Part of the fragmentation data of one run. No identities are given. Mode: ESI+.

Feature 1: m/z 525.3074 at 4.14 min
         idx         Mass    Rel. Int.
======================================
           1      89.0617          175
           2     133.0854          999
           3     175.0947          165
           4     177.1111          645
           5     195.1221          165
           6     221.1403          101
           7     239.1461          273
           8     283.1699          141
           9     371.2256          120
          10     375.1956           98

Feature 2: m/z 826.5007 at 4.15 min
         idx         Mass    Rel. Int.
======================================
           1      89.0610          256
           2     133.0856          999
           3     177.1112          838
           4     221.1375          310
           5     239.1443          226
           6     283.1740          175
           7     327.1969          182
           8     331.1721          182
           9     393.2053          210
          10     419.2202          191

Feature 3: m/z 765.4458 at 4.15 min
         idx         Mass    Rel. Int.
======================================
           1      89.0593          218
           2     133.0861          999
           3     177.1107          523
           4     221.1389          188
           5     261.1288          154
           6     283.1703          217
           7     327.2018          213
           8     371.2231          197
           9     393.2056          173
          10     419.2243          157

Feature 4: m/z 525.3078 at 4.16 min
         idx         Mass    Rel. Int.
======================================
           1      89.0605          318
           2      95.0481           88
           3     133.0855          999
           4     155.0705          125
           5     177.1120          400
           6     199.0959          112
           7     239.1466          180
           8     265.1633           93
           9     283.1794          129
          10     327.2025          153

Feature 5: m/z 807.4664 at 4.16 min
         idx         Mass    Rel. Int.
======================================
           1      89.0592          325
           2     133.0854          979
           3     177.1108          999
           4     221.1346          379
           5     239.1475          191
           6     283.1721          293
           7     327.2007          255
           8     371.2263          195
           9     415.2520          213
          10     419.2209          260

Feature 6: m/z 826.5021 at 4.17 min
         idx         Mass    Rel. Int.
======================================
           1      89.0597          203
           2     133.0861          999
           3     175.0964          156
           4     177.1118          704
           5     221.1381          231
           6     239.1510          159
           7     283.1722          294
           8     309.1880          124
           9     327.2006          164
          10     415.2572          123

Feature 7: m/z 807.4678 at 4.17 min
         idx         Mass    Rel. Int.
======================================
           1      89.0591          145
           2     133.0859          999
           3     177.1116          882
           4     221.1379          281
           5     283.1748          158
           6     327.1985          219
           7     371.2255          204
           8     375.2018          212
           9     419.2324          159
          10     437.2336          145

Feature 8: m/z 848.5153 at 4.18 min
         idx         Mass    Rel. Int.
======================================
           1      89.0615          261
           2     133.0860          999
           3     175.0970          294
           4     177.1094          748
           5     221.1360          604
           6     265.1626          322
           7     327.1999          260
           8     371.2259          279
           9     463.2590          210
          10     503.3089          217

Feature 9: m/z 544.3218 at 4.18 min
         idx         Mass    Rel. Int.
======================================
           1      89.0606          199
           2     133.0862          999
           3     155.0692          171
           4     177.1130          515
           5     195.1233          150
           6     239.1506          265
           7     283.1771          132
           8     327.1976          130
           9     371.2209          134
          10     437.2353          140

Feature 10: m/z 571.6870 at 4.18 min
         idx         Mass    Rel. Int.
======================================
           1      87.0455          144
           2      89.0610          284
           3     133.0854          999
           4     177.1129          547
           5     199.0974          145
           6     221.1383          124
           7     239.1495          137
           8     283.1705          120
           9     327.2004          125
          10     371.2260          131

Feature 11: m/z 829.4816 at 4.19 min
         idx         Mass    Rel. Int.
======================================
           1      89.0612          124
           2     133.0856          999
           3     177.1119          727
           4     221.1399          231
           5     265.1651          129
           6     283.1750          201
           7     331.1701          131
           8     388.2526          118
           9     415.2571          124
          10     419.2295          141

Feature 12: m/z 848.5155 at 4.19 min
         idx         Mass    Rel. Int.
======================================
           1     133.0859          999
           2     177.1114          819
           3     221.1374          212
           4     243.1190          152
           5     283.1745          168
           6     327.1981          202
           7     371.2298          135
           8     375.2037          143
           9     388.2504          202
          10     419.2271          149

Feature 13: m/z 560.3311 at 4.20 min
         idx         Mass    Rel. Int.
======================================
           1      87.0437          176
           2      89.0612          271
           3     133.0860          999
           4     177.1098          728
           5     195.1219          178
           6     221.1385          169
           7     327.2022          189
           8     393.2063          178
           9     437.2344          174
          10     481.2617          218

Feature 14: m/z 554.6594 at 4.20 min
         idx         Mass    Rel. Int.
======================================
           1      89.0611          223
           2     133.0853          999
           3     177.1102          646
           4     195.1271          150
           5     199.0973          110
           6     239.1483          312
           7     243.1250          143
           8     283.1726          114
           9     327.1990          142
          10     371.2314          150

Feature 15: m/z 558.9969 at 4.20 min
         idx         Mass    Rel. Int.
======================================
           1      89.0607          353
           2     133.0865          999
           3     177.1112          833
           4     195.1261          191
           5     199.0948          242
           6     221.1352          302
           7     239.1467          214
           8     327.2050          191
           9     349.1812          181
          10     371.2251          190

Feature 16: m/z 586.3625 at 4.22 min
         idx         Mass    Rel. Int.
======================================
           1      89.0611          247
           2     133.0855          999
           3     177.1103          635
           4     195.1253          173
           5     221.1386          126
           6     239.1460          197
           7     283.1727          156
           8     327.2015          134
           9     415.2536          133
          10     525.2896          224

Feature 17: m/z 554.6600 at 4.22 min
         idx         Mass    Rel. Int.
======================================
           1      87.0462          167
           2      89.0605          270
           3     133.0858          999
           4     177.1100          412
           5     195.1230          174
           6     201.1114          121
           7     229.1583          147
           8     239.1465          150
           9     283.1767          116
          10     459.2804          145

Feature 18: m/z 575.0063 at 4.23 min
         idx         Mass    Rel. Int.
======================================
           1      89.0601          323
           2     133.0851          999
           3     177.1125          517
           4     199.0952          134
           5     221.1382          186
           6     229.1519          148
           7     283.1728          143
           8     393.2116          166
           9     481.2610          206
          10     525.2869          163

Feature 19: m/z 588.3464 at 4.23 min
         idx         Mass    Rel. Int.
======================================
           1      89.0607          313
           2     133.0866          999
           3     177.1096          763
           4     178.1172          149
           5     195.1241          183
           6     327.2006          194
           7     371.2250          160
           8     415.2496          173
           9     437.2318          175
          10     525.2820          170

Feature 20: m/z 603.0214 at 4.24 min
         idx         Mass    Rel. Int.
======================================
           1      89.0597          440
           2     133.0842          999
           3     177.1130          621
           4     178.1141          159
           5     243.1227          168
           6     283.1728          176
           7     305.1578          164
           8     327.2014          160
           9     371.2263          153
          10     525.2813          218

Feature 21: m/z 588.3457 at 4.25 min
         idx         Mass    Rel. Int.
======================================
           1      89.0609          310
           2     133.0853          999
           3     175.0947          119
           4     177.1121          408
           5     195.1186          147
           6     229.1543          177
           7     283.1721          138
           8     371.2277          133
           9     415.2550          111
          10     525.2900          119

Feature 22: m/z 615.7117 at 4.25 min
         idx         Mass    Rel. Int.
======================================
           1      89.0592          122
           2     133.0856          999
           3     175.0978          116
           4     177.1133          570
           5     221.1387          200
           6     239.1466          134
           7     283.1744          192
           8     452.2146          190
           9     481.2652          110
          10     601.2623          129

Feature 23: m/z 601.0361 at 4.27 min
         idx         Mass    Rel. Int.
======================================
           1      89.0602          455
           2     113.0576          246
           3     133.0843          999
           4     175.0975          247
           5     177.1104          852
           6     199.0945          180
           7     239.1507          431
           8     283.1710          194
           9     371.2267          217
          10     415.2486          169

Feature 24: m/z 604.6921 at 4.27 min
         idx         Mass    Rel. Int.
======================================
           1      89.0595          210
           2     133.0839          999
           3     175.0987          145
           4     177.1100          537
           5     180.1011          238
           6     221.1360          234
           7     283.1776          169
           8     327.1964          280
           9     371.2259          224
          10     481.2599          207

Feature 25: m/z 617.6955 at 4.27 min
         idx         Mass    Rel. Int.
======================================
           1      89.0600          219
           2     133.0849          999
           3     177.1113          857
           4     195.1224          209
           5     239.1439          182
           6     265.1623          258
           7     437.2327          193
           8     452.2129          757
           9     453.2146          178
          10     601.2561          377

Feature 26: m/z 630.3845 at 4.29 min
         idx         Mass    Rel. Int.
======================================
           1      89.0578          138
           2     131.0692          177
           3     133.0848          999
           4     177.1108          670
           5     221.1351          246
           6     239.1468          108
           7     283.1716          149
           8     327.1995          219
           9     371.2221          164
          10     393.2065          125

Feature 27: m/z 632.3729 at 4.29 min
         idx         Mass    Rel. Int.
======================================
           1      89.0610          294
           2     133.0864          999
           3     137.0582          169
           4     177.1099          376
           5     181.0856          170
           6     221.1340          318
           7     239.1483          163
           8     283.1748          172
           9     371.2282          160
          10     481.2570          218

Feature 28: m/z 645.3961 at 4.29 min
         idx         Mass    Rel. Int.
======================================
           1     133.0867          999
           2     177.1126          721
           3     180.1097          153
           4     221.1394          307
           5     239.1497          133
           6     287.1528          216
           7     327.1966          190
           8     481.2690          162
           9     569.3139          202
          10     591.3564          147

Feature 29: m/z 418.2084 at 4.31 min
         idx         Mass    Rel. Int.
======================================
           1     107.0489          111
           2     144.0783           99
           3     180.0984           97
           4     188.0685          154
           5     235.1224          130
           6     261.1019          999
           7     262.1053          175
           8     289.0950          198
           9     293.1273           89
          10     294.1363          887

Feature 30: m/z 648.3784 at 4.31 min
         idx         Mass    Rel. Int.
======================================
           1      95.0477          181
           2     133.0853          999
           3     134.0901          187
           4     177.1100          492
           5     221.1389          195
           6     283.1749          252
           7     327.1957          284
           8     349.1788          175
           9     371.2270          315
          10     463.2605          159

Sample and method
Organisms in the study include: Homo sapiens, Bacteria
Mass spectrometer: Orbitrap Fusion
Preparation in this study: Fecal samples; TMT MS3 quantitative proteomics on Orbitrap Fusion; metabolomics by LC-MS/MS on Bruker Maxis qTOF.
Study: UC Severity Multiomics MSV000082094
